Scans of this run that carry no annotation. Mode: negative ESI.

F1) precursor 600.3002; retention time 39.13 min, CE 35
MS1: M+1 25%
<peaks>
259.116 | 25
324.326 | 39
340.258 | 34
341.233 | 65
468.497 | 311
469.373 | 999
470.303 | 213
487.448 | 53
549.286 | 31
566.341 | 57
567.379 | 34
583.363 | 411
584.316 | 332
585.448 | 40
</peaks>

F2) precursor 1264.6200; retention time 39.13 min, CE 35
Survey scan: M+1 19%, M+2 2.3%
<peaks>
622.254 | 270
623.332 | 182
662.782 | 107
1132.481 | 151
1147.628 | 143
1166.433 | 328
1172.636 | 161
1190.541 | 273
1191.191 | 388
1207.142 | 96
1207.821 | 131
1219.774 | 179
1245.854 | 404
1246.940 | 999
</peaks>

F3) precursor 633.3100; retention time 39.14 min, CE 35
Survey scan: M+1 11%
<peaks>
613.630 | 79
614.427 | 402
615.397 | 999
</peaks>

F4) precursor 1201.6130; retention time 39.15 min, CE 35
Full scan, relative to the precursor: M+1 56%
<peaks>
468.331 | 39
600.352 | 999
811.642 | 21
1003.536 | 30
1031.112 | 26
1144.261 | 25
1151.759 | 20
1178.557 | 20
1183.393 | 23
1184.412 | 23
</peaks>

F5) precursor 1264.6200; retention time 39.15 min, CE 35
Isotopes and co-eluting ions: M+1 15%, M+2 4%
<peaks>
622.719 | 92
817.469 | 49
958.401 | 33
1049.448 | 64
1086.175 | 99
1135.525 | 150
1165.705 | 129
1172.927 | 38
1191.105 | 77
1222.664 | 113
1237.781 | 48
1245.762 | 88
1246.580 | 999
1247.521 | 125
</peaks>

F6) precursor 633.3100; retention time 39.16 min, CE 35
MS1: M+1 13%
<peaks>
613.542 | 75
614.434 | 583
615.353 | 999
</peaks>

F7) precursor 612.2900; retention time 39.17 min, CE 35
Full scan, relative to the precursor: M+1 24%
<peaks>
223.077 | 39
239.109 | 150
241.102 | 391
259.115 | 37
308.289 | 42
352.264 | 699
370.192 | 999
465.334 | 55
483.311 | 35
521.456 | 37
550.394 | 37
568.514 | 32
576.364 | 113
594.360 | 864
</peaks>

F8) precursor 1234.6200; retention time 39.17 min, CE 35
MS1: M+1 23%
<peaks>
674.537 | 116
824.327 | 127
840.924 | 227
855.898 | 173
899.669 | 454
1010.428 | 206
1018.922 | 217
1027.605 | 247
1038.150 | 112
1136.385 | 807
1171.878 | 258
1215.500 | 244
1216.474 | 999
1217.732 | 316
</peaks>

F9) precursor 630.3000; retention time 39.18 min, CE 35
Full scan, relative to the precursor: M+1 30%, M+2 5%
<peaks>
370.268 | 50
594.382 | 26
612.369 | 999
</peaks>

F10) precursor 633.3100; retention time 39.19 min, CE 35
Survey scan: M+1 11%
<peaks>
372.353 | 20
613.459 | 54
614.418 | 595
615.366 | 999
</peaks>

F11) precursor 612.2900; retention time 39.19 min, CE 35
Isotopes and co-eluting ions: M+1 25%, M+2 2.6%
<peaks>
222.971 | 49
239.127 | 144
241.179 | 304
259.194 | 34
308.149 | 47
352.235 | 642
370.184 | 999
465.225 | 66
483.216 | 70
521.503 | 36
550.493 | 43
568.374 | 27
576.340 | 66
594.252 | 861
</peaks>

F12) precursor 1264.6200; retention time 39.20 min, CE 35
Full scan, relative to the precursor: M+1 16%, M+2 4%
<peaks>
622.560 | 134
623.446 | 78
679.964 | 63
762.392 | 68
790.382 | 89
1020.537 | 84
1090.495 | 66
1102.694 | 67
1148.239 | 76
1166.532 | 119
1207.278 | 156
1246.158 | 999
1247.146 | 461
1250.653 | 61
</peaks>

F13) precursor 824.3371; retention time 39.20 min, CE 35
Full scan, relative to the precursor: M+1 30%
<peaks>
573.425 | 30
726.380 | 999
</peaks>

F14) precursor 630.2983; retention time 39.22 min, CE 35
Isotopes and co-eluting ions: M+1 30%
<peaks>
352.208 | 23
370.318 | 58
594.289 | 22
612.427 | 999
</peaks>

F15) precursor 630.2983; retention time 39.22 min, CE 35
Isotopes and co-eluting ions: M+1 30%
<peaks>
370.228 | 42
595.428 | 25
612.380 | 999
613.387 | 865
</peaks>

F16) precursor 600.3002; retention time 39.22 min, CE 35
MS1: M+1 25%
<peaks>
224.007 | 20
259.099 | 25
323.279 | 47
337.275 | 28
340.273 | 96
468.316 | 999
469.284 | 24
486.412 | 41
548.164 | 34
565.333 | 38
582.356 | 310
583.402 | 195
</peaks>

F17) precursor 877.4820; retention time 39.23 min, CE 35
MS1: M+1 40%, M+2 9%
<peaks>
547.418 | 67
565.553 | 123
622.576 | 369
652.454 | 999
719.482 | 92
749.550 | 300
754.525 | 57
772.583 | 115
790.579 | 303
816.607 | 69
829.465 | 58
847.646 | 501
859.531 | 441
860.536 | 41
</peaks>

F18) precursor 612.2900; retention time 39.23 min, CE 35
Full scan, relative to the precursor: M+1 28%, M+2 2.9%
<peaks>
223.165 | 35
239.180 | 114
241.231 | 284
308.300 | 76
309.233 | 29
352.185 | 650
370.217 | 999
465.312 | 64
483.082 | 30
521.302 | 65
568.403 | 28
576.353 | 63
593.632 | 63
594.354 | 789
</peaks>

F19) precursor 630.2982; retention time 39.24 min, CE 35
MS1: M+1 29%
<peaks>
352.262 | 24
370.304 | 45
594.369 | 21
612.380 | 999
</peaks>

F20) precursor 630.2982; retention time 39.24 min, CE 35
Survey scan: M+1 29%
<peaks>
352.268 | 28
370.185 | 43
371.194 | 22
612.379 | 999
613.376 | 913
</peaks>

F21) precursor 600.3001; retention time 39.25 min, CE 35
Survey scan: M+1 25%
<peaks>
224.209 | 21
259.229 | 30
323.221 | 56
337.188 | 21
340.297 | 95
451.361 | 25
468.280 | 999
469.305 | 27
486.438 | 45
548.315 | 27
565.330 | 32
566.338 | 28
582.378 | 330
583.430 | 199
</peaks>

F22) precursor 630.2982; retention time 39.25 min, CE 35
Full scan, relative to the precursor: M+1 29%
<peaks>
372.357 | 23
596.327 | 23
612.421 | 25
613.563 | 126
614.491 | 999
</peaks>

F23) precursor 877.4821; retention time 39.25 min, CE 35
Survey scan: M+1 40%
<peaks>
547.539 | 84
565.605 | 110
622.537 | 369
652.464 | 999
719.496 | 63
749.461 | 342
754.441 | 64
772.422 | 124
790.542 | 360
816.465 | 54
829.507 | 59
847.485 | 612
859.452 | 409
860.499 | 46
</peaks>

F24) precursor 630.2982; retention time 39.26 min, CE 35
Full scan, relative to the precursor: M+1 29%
<peaks>
370.267 | 32
612.388 | 999
613.404 | 409
</peaks>

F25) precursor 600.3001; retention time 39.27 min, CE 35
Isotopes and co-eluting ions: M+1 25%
<peaks>
259.209 | 29
323.148 | 56
337.192 | 26
340.259 | 98
451.376 | 24
468.293 | 999
469.326 | 31
486.478 | 51
548.376 | 29
565.305 | 33
566.227 | 30
582.360 | 281
583.339 | 225
</peaks>

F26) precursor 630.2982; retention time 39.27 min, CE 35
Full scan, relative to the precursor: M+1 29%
<peaks>
322.297 | 22
595.371 | 21
613.398 | 999
614.356 | 267
</peaks>

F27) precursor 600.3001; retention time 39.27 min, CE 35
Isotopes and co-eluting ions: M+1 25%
<peaks>
259.210 | 22
323.338 | 23
340.270 | 69
341.254 | 22
468.305 | 999
469.296 | 239
486.324 | 46
565.348 | 50
566.406 | 28
582.393 | 327
583.393 | 259
584.434 | 49
</peaks>

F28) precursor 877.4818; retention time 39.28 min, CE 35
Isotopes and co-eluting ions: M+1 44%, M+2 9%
<peaks>
547.508 | 85
565.577 | 126
622.521 | 374
652.483 | 999
719.553 | 95
749.613 | 267
754.491 | 60
772.470 | 108
790.494 | 305
816.616 | 57
829.484 | 57
847.498 | 591
858.704 | 46
859.534 | 356
</peaks>

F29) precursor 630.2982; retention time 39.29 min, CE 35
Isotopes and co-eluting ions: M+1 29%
<peaks>
322.295 | 60
371.263 | 34
613.395 | 999
614.395 | 587
</peaks>

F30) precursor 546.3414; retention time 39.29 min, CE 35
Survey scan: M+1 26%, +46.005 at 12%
<peaks>
164.086 | 55
209.087 | 62
225.210 | 41
234.074 | 33
251.210 | 289
320.184 | 81
339.306 | 370
364.237 | 49
381.036 | 30
460.484 | 170
485.537 | 36
502.422 | 214
504.512 | 240
529.344 | 999
</peaks>

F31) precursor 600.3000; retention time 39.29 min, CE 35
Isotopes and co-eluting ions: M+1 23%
<peaks>
259.241 | 29
323.296 | 35
337.192 | 22
340.253 | 79
468.327 | 999
469.386 | 245
486.367 | 56
548.233 | 28
565.352 | 40
566.302 | 37
582.398 | 334
583.384 | 269
584.320 | 53
</peaks>

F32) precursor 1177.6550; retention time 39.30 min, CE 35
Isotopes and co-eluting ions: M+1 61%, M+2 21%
<peaks>
724.555 | 65
813.473 | 89
996.469 | 107
1063.800 | 55
1079.390 | 399
1116.654 | 160
1140.834 | 202
1159.617 | 999
</peaks>

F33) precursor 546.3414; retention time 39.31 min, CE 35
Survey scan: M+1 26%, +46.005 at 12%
<peaks>
225.117 | 55
251.168 | 335
320.269 | 96
339.307 | 371
340.394 | 83
364.207 | 78
460.432 | 142
461.472 | 67
502.455 | 189
503.552 | 98
504.449 | 211
505.488 | 59
529.423 | 999
530.513 | 333
</peaks>

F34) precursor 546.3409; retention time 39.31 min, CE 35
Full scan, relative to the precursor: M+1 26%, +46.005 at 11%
<peaks>
164.077 | 52
209.069 | 64
225.273 | 49
251.193 | 285
320.378 | 71
339.345 | 402
346.280 | 41
364.260 | 71
398.325 | 27
460.457 | 206
485.440 | 28
502.467 | 169
504.471 | 211
529.434 | 999
</peaks>

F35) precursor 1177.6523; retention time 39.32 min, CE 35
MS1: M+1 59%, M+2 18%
<peaks>
773.657 | 169
886.477 | 441
896.206 | 344
1048.679 | 498
1062.988 | 239
1159.353 | 155
1160.454 | 999
</peaks>

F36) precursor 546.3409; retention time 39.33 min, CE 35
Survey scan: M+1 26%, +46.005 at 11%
<peaks>
209.137 | 64
251.149 | 299
320.243 | 119
339.294 | 335
340.311 | 93
364.250 | 71
381.031 | 50
460.447 | 140
502.492 | 158
503.473 | 63
504.425 | 221
505.460 | 77
529.405 | 999
530.430 | 325
</peaks>

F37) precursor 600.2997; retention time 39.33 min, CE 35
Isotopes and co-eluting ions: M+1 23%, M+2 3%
<peaks>
323.256 | 44
340.323 | 79
451.337 | 25
468.311 | 999
469.295 | 265
486.342 | 58
548.273 | 21
565.316 | 35
566.320 | 32
582.385 | 324
583.391 | 274
584.367 | 45
</peaks>

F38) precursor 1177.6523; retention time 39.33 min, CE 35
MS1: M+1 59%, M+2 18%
<peaks>
427.766 | 194
833.354 | 324
1031.846 | 307
1080.561 | 469
1089.130 | 313
1129.430 | 233
1134.634 | 315
1138.322 | 273
1142.819 | 231
1147.682 | 480
1148.896 | 229
1154.748 | 361
1160.514 | 999
1163.602 | 848
</peaks>

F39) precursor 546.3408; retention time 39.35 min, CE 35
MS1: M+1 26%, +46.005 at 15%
<peaks>
164.031 | 52
180.119 | 38
209.152 | 58
225.149 | 51
251.165 | 281
303.261 | 37
320.294 | 120
346.430 | 34
364.226 | 68
460.411 | 195
485.446 | 50
502.487 | 190
504.413 | 284
529.379 | 999
</peaks>

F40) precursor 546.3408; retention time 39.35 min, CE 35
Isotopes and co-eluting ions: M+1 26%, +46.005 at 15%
<peaks>
209.221 | 96
251.189 | 354
320.294 | 87
339.303 | 453
340.342 | 101
364.258 | 58
460.461 | 159
461.454 | 59
502.515 | 178
503.531 | 54
504.431 | 221
505.445 | 77
529.374 | 999
530.498 | 305
</peaks>

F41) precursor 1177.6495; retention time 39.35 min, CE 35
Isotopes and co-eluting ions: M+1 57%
<peaks>
547.570 | 172
705.626 | 127
728.555 | 393
741.476 | 260
784.609 | 216
832.398 | 421
896.798 | 131
974.402 | 260
1003.673 | 199
1015.413 | 270
1079.483 | 208
1159.410 | 999
</peaks>

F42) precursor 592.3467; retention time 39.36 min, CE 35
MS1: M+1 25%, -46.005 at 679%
<peaks>
277.931 | 457
320.925 | 192
460.464 | 152
475.907 | 207
495.380 | 433
512.185 | 317
547.359 | 402
548.715 | 264
552.512 | 195
562.717 | 143
569.669 | 999
572.804 | 149
574.531 | 332
575.383 | 420
</peaks>

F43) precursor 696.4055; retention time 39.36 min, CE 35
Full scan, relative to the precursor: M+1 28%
<peaks>
339.352 | 45
549.470 | 497
592.648 | 25
609.492 | 438
634.507 | 124
649.595 | 32
652.555 | 69
654.451 | 39
666.511 | 999
678.459 | 183
679.412 | 130
</peaks>

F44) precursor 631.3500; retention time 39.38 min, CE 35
<peaks>
322.376 | 58
370.268 | 35
612.399 | 999
613.388 | 320
</peaks>

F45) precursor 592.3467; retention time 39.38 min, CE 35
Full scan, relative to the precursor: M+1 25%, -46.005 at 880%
<peaks>
362.384 | 162
432.274 | 198
472.057 | 219
476.241 | 290
477.459 | 740
512.186 | 157
547.616 | 795
548.634 | 182
551.828 | 375
561.057 | 206
573.395 | 464
574.450 | 999
582.397 | 190
584.077 | 245
</peaks>

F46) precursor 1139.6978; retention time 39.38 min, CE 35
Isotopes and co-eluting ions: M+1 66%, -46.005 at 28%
<peaks>
518.303 | 88
583.479 | 294
869.248 | 393
886.731 | 121
891.434 | 215
912.495 | 150
993.733 | 133
1007.338 | 196
1024.426 | 150
1094.812 | 310
1095.580 | 115
1097.465 | 243
1109.504 | 115
1121.459 | 999
</peaks>

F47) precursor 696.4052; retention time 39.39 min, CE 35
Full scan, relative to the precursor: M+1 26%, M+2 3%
<peaks>
339.316 | 44
549.449 | 549
609.475 | 437
634.439 | 118
649.570 | 34
652.485 | 66
654.564 | 28
666.460 | 999
678.449 | 196
679.436 | 115
</peaks>

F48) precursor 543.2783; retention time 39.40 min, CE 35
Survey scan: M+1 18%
<peaks>
241.166 | 30
323.194 | 37
340.342 | 54
354.284 | 31
498.324 | 45
525.334 | 999
526.376 | 21
</peaks>

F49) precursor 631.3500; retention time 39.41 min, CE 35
<peaks>
322.265 | 163
370.248 | 34
450.387 | 28
612.432 | 999
613.364 | 609
</peaks>

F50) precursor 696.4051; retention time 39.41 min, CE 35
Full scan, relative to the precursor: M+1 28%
<peaks>
339.249 | 37
549.469 | 492
592.446 | 22
606.547 | 21
609.495 | 418
634.563 | 107
649.494 | 38
652.481 | 86
654.612 | 46
666.441 | 999
678.450 | 164
679.436 | 115
</peaks>

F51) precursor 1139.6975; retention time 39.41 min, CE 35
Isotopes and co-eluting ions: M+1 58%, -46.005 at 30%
<peaks>
517.114 | 281
652.180 | 637
686.624 | 342
756.617 | 565
774.569 | 268
883.703 | 547
992.770 | 542
1010.569 | 555
1024.438 | 768
1097.686 | 236
1105.690 | 559
1117.017 | 296
1118.732 | 302
1121.875 | 999
</peaks>

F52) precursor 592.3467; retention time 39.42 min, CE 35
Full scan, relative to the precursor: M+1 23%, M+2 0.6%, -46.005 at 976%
<peaks>
334.330 | 78
339.125 | 123
413.060 | 172
432.335 | 80
433.500 | 99
476.690 | 155
477.445 | 124
495.281 | 304
530.276 | 167
547.382 | 178
548.398 | 435
571.170 | 152
574.402 | 999
575.563 | 106
</peaks>

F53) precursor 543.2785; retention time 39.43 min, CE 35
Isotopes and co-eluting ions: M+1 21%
<peaks>
241.084 | 36
323.133 | 31
340.297 | 62
354.334 | 32
498.442 | 32
525.334 | 999
526.416 | 23
</peaks>

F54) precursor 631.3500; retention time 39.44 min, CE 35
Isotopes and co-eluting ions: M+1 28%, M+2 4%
<peaks>
322.338 | 263
370.221 | 47
421.362 | 25
450.427 | 39
587.487 | 22
612.378 | 999
613.474 | 685
</peaks>

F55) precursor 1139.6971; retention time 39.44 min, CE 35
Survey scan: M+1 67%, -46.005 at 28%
<peaks>
603.567 | 150
932.293 | 62
978.039 | 157
992.676 | 278
994.423 | 156
1010.463 | 512
1023.695 | 122
1024.570 | 195
1047.652 | 52
1077.801 | 51
1097.573 | 166
1103.510 | 108
1121.528 | 999
1122.602 | 466
</peaks>

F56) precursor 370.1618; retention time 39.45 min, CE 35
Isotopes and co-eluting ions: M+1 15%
<peaks>
127.951 | 158
239.103 | 125
352.185 | 999
</peaks>

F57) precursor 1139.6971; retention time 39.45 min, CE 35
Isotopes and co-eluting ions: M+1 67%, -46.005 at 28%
<peaks>
442.340 | 148
949.540 | 110
969.505 | 78
976.509 | 105
992.479 | 78
993.733 | 279
1011.575 | 352
1025.453 | 256
1060.940 | 95
1098.584 | 74
1104.697 | 87
1110.103 | 127
1122.474 | 999
1123.520 | 134
</peaks>

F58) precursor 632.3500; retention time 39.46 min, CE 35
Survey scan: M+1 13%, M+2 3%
<peaks>
291.251 | 51
308.239 | 50
322.268 | 999
323.248 | 359
377.385 | 50
421.279 | 109
450.346 | 149
451.322 | 105
518.395 | 71
519.436 | 40
587.489 | 56
588.582 | 81
613.389 | 442
614.408 | 879
</peaks>

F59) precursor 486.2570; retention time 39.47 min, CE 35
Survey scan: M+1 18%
<peaks>
224.095 | 27
243.304 | 21
323.312 | 90
337.135 | 31
340.261 | 109
355.260 | 21
450.381 | 24
451.347 | 23
468.283 | 999
469.319 | 48
</peaks>

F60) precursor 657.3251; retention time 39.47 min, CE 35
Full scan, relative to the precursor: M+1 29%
<peaks>
225.145 | 25
243.147 | 54
248.145 | 46
266.239 | 169
395.293 | 24
413.266 | 292
430.347 | 30
443.367 | 22
487.300 | 96
510.321 | 55
528.336 | 999
595.465 | 135
613.484 | 147
639.291 | 440
</peaks>

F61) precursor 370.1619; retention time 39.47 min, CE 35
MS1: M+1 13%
<peaks>
128.006 | 152
239.068 | 108
352.170 | 999
</peaks>

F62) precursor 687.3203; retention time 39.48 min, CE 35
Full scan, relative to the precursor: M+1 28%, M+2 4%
<peaks>
223.109 | 61
241.213 | 52
298.200 | 111
352.241 | 69
370.290 | 99
427.186 | 26
501.456 | 31
540.332 | 24
586.460 | 24
625.534 | 22
643.377 | 45
651.448 | 76
669.361 | 999
</peaks>

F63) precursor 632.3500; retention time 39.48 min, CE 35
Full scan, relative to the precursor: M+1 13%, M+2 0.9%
<peaks>
192.159 | 37
226.234 | 44
291.273 | 60
308.182 | 44
322.256 | 999
323.293 | 200
377.356 | 90
421.356 | 105
450.301 | 223
451.269 | 71
518.469 | 71
587.472 | 73
613.366 | 935
614.456 | 416
</peaks>

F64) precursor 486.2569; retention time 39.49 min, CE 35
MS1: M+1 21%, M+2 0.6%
<peaks>
224.116 | 23
323.228 | 86
337.271 | 31
340.269 | 127
355.335 | 31
450.312 | 20
451.283 | 20
468.286 | 999
469.311 | 47
</peaks>

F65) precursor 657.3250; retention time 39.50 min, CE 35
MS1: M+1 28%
<peaks>
243.020 | 87
248.164 | 40
266.119 | 149
413.365 | 287
430.449 | 22
443.323 | 31
487.305 | 80
510.227 | 76
528.427 | 999
551.474 | 20
595.387 | 94
613.432 | 123
639.384 | 486
</peaks>

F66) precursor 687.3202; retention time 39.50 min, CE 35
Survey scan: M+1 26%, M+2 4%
<peaks>
223.104 | 52
241.125 | 57
298.180 | 125
352.215 | 46
370.196 | 91
501.495 | 29
643.500 | 64
651.439 | 78
669.335 | 999
</peaks>

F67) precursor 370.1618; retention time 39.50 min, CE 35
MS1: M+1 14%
<peaks>
127.964 | 156
239.187 | 114
352.179 | 999
</peaks>

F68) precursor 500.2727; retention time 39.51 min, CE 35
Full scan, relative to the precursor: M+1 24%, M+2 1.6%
<peaks>
223.154 | 29
354.367 | 34
369.235 | 41
482.330 | 999
</peaks>

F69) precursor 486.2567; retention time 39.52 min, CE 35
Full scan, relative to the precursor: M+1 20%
<peaks>
224.100 | 26
323.375 | 84
337.288 | 37
340.278 | 120
355.269 | 24
468.332 | 999
469.345 | 37
</peaks>

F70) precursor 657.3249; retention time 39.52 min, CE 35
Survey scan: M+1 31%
<peaks>
243.106 | 74
248.140 | 33
266.133 | 181
413.381 | 260
443.337 | 24
487.272 | 95
510.353 | 54
528.321 | 999
595.430 | 104
613.486 | 137
639.382 | 408
</peaks>

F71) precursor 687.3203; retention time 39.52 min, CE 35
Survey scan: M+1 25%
<peaks>
223.088 | 63
241.234 | 67
298.153 | 116
352.305 | 71
370.296 | 79
501.361 | 26
540.364 | 25
643.311 | 55
651.453 | 86
669.362 | 999
</peaks>

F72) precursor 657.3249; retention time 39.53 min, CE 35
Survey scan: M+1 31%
<peaks>
243.198 | 75
266.172 | 172
413.297 | 203
414.376 | 76
487.326 | 77
510.330 | 40
528.338 | 999
529.405 | 380
595.341 | 95
596.345 | 57
613.487 | 120
614.471 | 49
639.294 | 409
640.401 | 174
</peaks>

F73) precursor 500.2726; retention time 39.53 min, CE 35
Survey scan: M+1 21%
<peaks>
223.082 | 32
354.311 | 36
369.285 | 45
482.348 | 999
</peaks>

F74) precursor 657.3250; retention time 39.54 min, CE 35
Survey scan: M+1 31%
<peaks>
243.104 | 88
266.148 | 174
413.269 | 231
414.387 | 75
487.303 | 76
510.348 | 57
528.349 | 999
529.456 | 372
595.418 | 98
596.389 | 61
613.416 | 88
614.414 | 69
639.316 | 485
640.419 | 186
</peaks>

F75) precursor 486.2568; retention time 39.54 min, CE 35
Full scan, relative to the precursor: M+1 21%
<peaks>
224.172 | 21
323.290 | 72
337.269 | 24
340.347 | 95
355.388 | 23
450.389 | 20
468.386 | 999
469.316 | 240
</peaks>

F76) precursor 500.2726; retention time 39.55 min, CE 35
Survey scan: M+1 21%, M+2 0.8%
<peaks>
223.163 | 30
354.350 | 36
369.290 | 49
482.342 | 999
</peaks>

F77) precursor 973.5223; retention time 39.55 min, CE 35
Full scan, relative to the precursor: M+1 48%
<peaks>
386.313 | 140
403.411 | 95
658.175 | 145
689.710 | 80
734.621 | 198
746.782 | 198
809.583 | 154
814.597 | 190
835.580 | 192
930.465 | 73
937.705 | 71
952.076 | 323
953.940 | 71
955.394 | 999
</peaks>

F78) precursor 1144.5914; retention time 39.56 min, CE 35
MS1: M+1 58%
<peaks>
756.195 | 130
819.530 | 145
854.190 | 107
883.373 | 181
884.369 | 210
917.671 | 126
918.509 | 95
1025.540 | 111
1062.655 | 125
1079.559 | 370
1080.532 | 939
1125.526 | 457
1126.528 | 999
1127.622 | 91
</peaks>

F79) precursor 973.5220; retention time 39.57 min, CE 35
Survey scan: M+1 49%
<peaks>
455.086 | 640
468.489 | 852
486.719 | 761
744.546 | 442
809.625 | 772
827.383 | 463
832.963 | 999
913.540 | 416
923.951 | 286
929.218 | 399
951.828 | 313
955.708 | 919
958.347 | 430
959.160 | 513
</peaks>

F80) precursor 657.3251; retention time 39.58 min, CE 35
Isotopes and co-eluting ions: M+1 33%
<peaks>
243.081 | 65
266.170 | 140
413.323 | 243
414.260 | 98
487.276 | 74
510.229 | 42
528.326 | 999
529.364 | 392
595.364 | 97
596.397 | 54
613.424 | 98
614.452 | 53
639.341 | 410
640.380 | 179
</peaks>

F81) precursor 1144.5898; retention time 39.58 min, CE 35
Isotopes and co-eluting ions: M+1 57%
<peaks>
720.022 | 127
755.854 | 85
770.033 | 95
883.515 | 124
884.570 | 208
942.969 | 179
1015.746 | 79
1062.643 | 381
1079.586 | 347
1080.628 | 999
1110.785 | 125
1125.659 | 487
1126.561 | 203
1128.013 | 93
</peaks>

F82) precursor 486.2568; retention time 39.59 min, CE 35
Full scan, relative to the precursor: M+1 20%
<peaks>
209.173 | 20
224.129 | 21
323.217 | 85
324.263 | 32
337.258 | 24
340.293 | 121
341.308 | 51
355.272 | 30
450.392 | 26
451.364 | 24
468.346 | 999
469.280 | 543
470.316 | 24
</peaks>

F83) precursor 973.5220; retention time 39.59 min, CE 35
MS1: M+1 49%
<peaks>
468.534 | 159
486.514 | 781
487.367 | 339
673.478 | 116
709.503 | 97
772.270 | 97
827.325 | 88
876.486 | 340
884.351 | 225
914.405 | 109
938.386 | 131
952.645 | 81
955.595 | 369
956.497 | 999
</peaks>

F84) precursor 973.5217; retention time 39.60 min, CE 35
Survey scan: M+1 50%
<peaks>
486.338 | 169
729.539 | 62
809.058 | 55
809.694 | 411
811.460 | 49
872.572 | 45
875.582 | 35
881.688 | 65
883.280 | 59
913.755 | 63
937.428 | 90
954.592 | 72
955.519 | 999
956.723 | 42
</peaks>

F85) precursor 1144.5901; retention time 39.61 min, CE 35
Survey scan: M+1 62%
<peaks>
755.232 | 324
756.114 | 198
839.712 | 420
854.614 | 530
883.526 | 174
884.504 | 167
933.591 | 159
934.516 | 138
961.891 | 176
1080.533 | 999
1096.782 | 120
1125.575 | 158
1126.693 | 640
1127.675 | 524
</peaks>

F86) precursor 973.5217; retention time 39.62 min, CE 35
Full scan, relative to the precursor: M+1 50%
<peaks>
323.201 | 68
468.473 | 61
469.427 | 43
486.350 | 999
487.296 | 230
809.332 | 40
810.434 | 27
811.912 | 48
876.636 | 84
920.056 | 54
924.636 | 31
930.463 | 30
955.520 | 155
956.376 | 255
</peaks>

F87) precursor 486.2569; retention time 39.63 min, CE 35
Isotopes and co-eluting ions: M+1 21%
<peaks>
224.141 | 21
323.269 | 75
337.286 | 29
340.302 | 95
341.266 | 28
355.319 | 25
450.336 | 22
451.344 | 22
468.306 | 999
469.295 | 337
</peaks>

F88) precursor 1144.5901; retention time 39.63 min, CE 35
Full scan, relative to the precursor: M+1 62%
<peaks>
394.309 | 143
729.355 | 157
807.579 | 121
820.682 | 149
884.565 | 251
885.540 | 386
918.506 | 109
1039.367 | 212
1062.433 | 194
1063.517 | 271
1081.208 | 307
1081.856 | 321
1126.657 | 286
1127.615 | 999
</peaks>

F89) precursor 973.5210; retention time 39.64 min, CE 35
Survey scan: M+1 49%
<peaks>
468.271 | 126
469.477 | 38
486.338 | 999
487.362 | 255
810.575 | 20
955.419 | 32
956.475 | 56
</peaks>

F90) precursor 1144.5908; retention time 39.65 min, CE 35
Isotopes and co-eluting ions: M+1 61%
<peaks>
884.622 | 207
994.762 | 172
1014.545 | 185
1038.016 | 261
1062.118 | 312
1063.297 | 297
1080.299 | 595
1081.378 | 999
1101.562 | 235
1105.580 | 162
1110.511 | 249
1126.419 | 394
1127.719 | 560
1128.641 | 309
</peaks>

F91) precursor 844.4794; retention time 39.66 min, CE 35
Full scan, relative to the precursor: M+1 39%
<peaks>
469.152 | 261
535.190 | 190
582.392 | 446
598.505 | 158
673.754 | 173
694.712 | 171
697.462 | 652
746.344 | 330
781.029 | 179
799.709 | 595
800.462 | 368
814.165 | 190
825.688 | 243
826.545 | 999
</peaks>

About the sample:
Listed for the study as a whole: food metagenome, blank sample
MS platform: LTQ-FT (Thermo Fisher Scientific)
Sample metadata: organism: food metagenome; food: Cheeses (processed)
Data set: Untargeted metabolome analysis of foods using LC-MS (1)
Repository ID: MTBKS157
